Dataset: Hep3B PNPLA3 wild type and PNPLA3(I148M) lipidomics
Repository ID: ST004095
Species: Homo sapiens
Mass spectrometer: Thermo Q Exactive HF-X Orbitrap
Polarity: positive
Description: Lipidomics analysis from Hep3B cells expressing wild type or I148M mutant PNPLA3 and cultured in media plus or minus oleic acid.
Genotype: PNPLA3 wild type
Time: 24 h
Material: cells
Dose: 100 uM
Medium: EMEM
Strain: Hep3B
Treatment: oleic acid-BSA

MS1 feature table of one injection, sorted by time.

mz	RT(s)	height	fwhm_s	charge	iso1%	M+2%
994.9178	1332	5.8e5	4	-	-	-
675.6277	1333	8.4e5	9	1	49	-
918.8845	1334	2.6e6	8	1	51	24
338.3416	1334	1.4e6	192	-	-	-
679.6355	1334	9.0e5	14	1	52	-
1005.8581	1334	8.2e5	52	-	-	-
1396.2292	1334	5.8e5	5	1	102	-
371.3156	1334	5.7e5	9	-	-	-
217.1950	1334	5.6e5	5	-	-	-
233.2264	1334	5.5e5	5	-	-	-
942.8846	1334	5.4e5	4	-	-	-
419.3155	1335	3.8e6	16	1	29	-
1380.2480	1335	3.8e6	5	1	108	55
746.6585	1335	3.6e6	184	-	-	-
1047.9829	1335	3.5e6	5	1	82	38
1349.2810	1335	2.5e6	5	1	91	43
243.2108	1335	2.0e6	5	-	-	-
723.6787	1335	1.9e6	6	1	34	-
1358.2711	1335	1.7e6	5	1	111	71
287.2732	1335	1.5e6	4	-	-	-
257.2264	1335	1.4e6	5	-	-	-
752.6915	1335	1.4e6	5	-	-	-
215.1796	1335	1.4e6	5	-	-	-
259.2420	1335	1.0e6	5	-	-	-
247.2418	1335	8.3e5	5	-	-	-
219.2105	1335	8.2e5	5	-	-	-
229.1950	1335	8.0e5	5	-	-	-
681.4836	1335	7.2e5	27	-	-	-
403.2326	1335	7.2e5	22	-	-	-
273.2576	1335	6.9e5	5	-	-	-
203.1794	1335	6.7e5	5	-	-	-
201.1637	1335	6.5e5	5	-	-	-
261.2576	1335	5.1e5	5	-	-	-
1402.3149	1336	2.7e6	7	1	65	24
1401.3129	1336	1.9e6	8	-	-	-
619.6019	1336	1.5e6	7	1	57	-
892.8687	1337	5.0e6	5	1	61	20
1693.5753	1337	2.0e6	5	1	131	86
722.6818	1337	1.9e6	5	-	-	-
1430.3392	1337	5.6e5	7	1	87	-
922.8789	1338	5.1e6	5	1	61	20
748.6965	1338	3.8e6	5	1	62	20
1056.9888	1338	1.9e6	5	1	76	-
1024.4651	1338	1.3e6	5	-	-	-
747.6608	1338	9.5e5	183	-	-	-
1025.4821	1338	9.0e5	5	-	-	-
1036.9277	1338	6.6e5	5	1	100	-
1054.9742	1338	5.6e5	5	-	-	-
1698.5321	1338	5.5e5	5	1	141	-
1070.9688	1339	7.0e6	5	1	73	37
715.6603	1339	4.9e6	5	1	55	13
1035.8726	1339	4.5e6	5	1	64	35
657.5931	1339	3.2e6	195	-	-	-
666.6585	1339	2.1e6	196	-	-	-
1005.5528	1339	1.3e6	5	-	-	-
214.4456	1339	1.1e6	12	-	-	-
1055.9711	1339	1.1e6	5	-	-	-
1006.5423	1339	9.2e5	5	-	-	-
669.6257	1339	8.9e5	185	-	-	-
1667.5591	1339	7.2e5	4	1	106	-
253.7306	1339	7.0e5	5	-	-	-
931.8507	1339	6.8e5	12	-	-	-
851.7889	1339	6.5e5	97	-	-	-
759.6729	1340	2.3e6	207	-	-	-
1985.8362	1340	1.6e6	4	1	139	95
704.6305	1340	1.6e6	227	-	-	-
866.8529	1340	1.3e6	4	1	49	-
760.5841	1340	1.1e6	194	-	-	-
282.2791	1340	1.1e6	192	-	-	-
979.8948	1340	1.0e6	10	-	-	-
593.5876	1340	9.2e5	6	1	52	-
468.3897	1340	7.7e5	182	-	-	-
605.5489	1340	7.5e5	4	-	-	-
218.2115	1340	7.4e5	48	-	-	-
504.0410	1340	7.2e5	134	-	-	-
527.4349	1340	6.3e5	22	-	-	-
980.8851	1340	6.0e5	9	-	-	-
1746.6088	1340	5.1e5	5	1	74	-
577.5190	1340	2.1e6	6	-	-	-
1960.8276	1340	1.7e6	4	-	-	-
1067.9751	1340	7.0e5	21	-	-	-
1040.9565	1341	4.4e6	14	-	-	-
1427.3294	1342	2.0e6	4	1	105	77
383.3671	1342	1.2e6	7	1	25	-
878.8124	1342	9.9e5	105	-	-	-
998.0842	1342	8.3e5	10	-	-	-
779.6686	1342	6.9e5	4	1	71	-
999.1002	1342	6.3e5	10	-	-	-
1026.9424	1342	5.8e5	9	-	-	-
228.1959	1342	5.3e5	53	-	-	-
1975.8838	1343	5.8e6	4	1	151	-
800.7283	1343	5.7e6	4	1	56	18
670.6505	1343	4.3e6	4	1	47	-
1306.2392	1343	2.6e6	4	1	93	51
1328.2202	1343	2.5e6	5	1	99	51
848.7706	1343	9.4e5	151	-	-	-
273.1848	1343	9.1e5	70	-	-	-
1454.3491	1343	7.9e5	6	-	-	-
1980.8386	1343	7.9e5	4	1	130	-
243.2110	1343	7.4e5	4	-	-	-
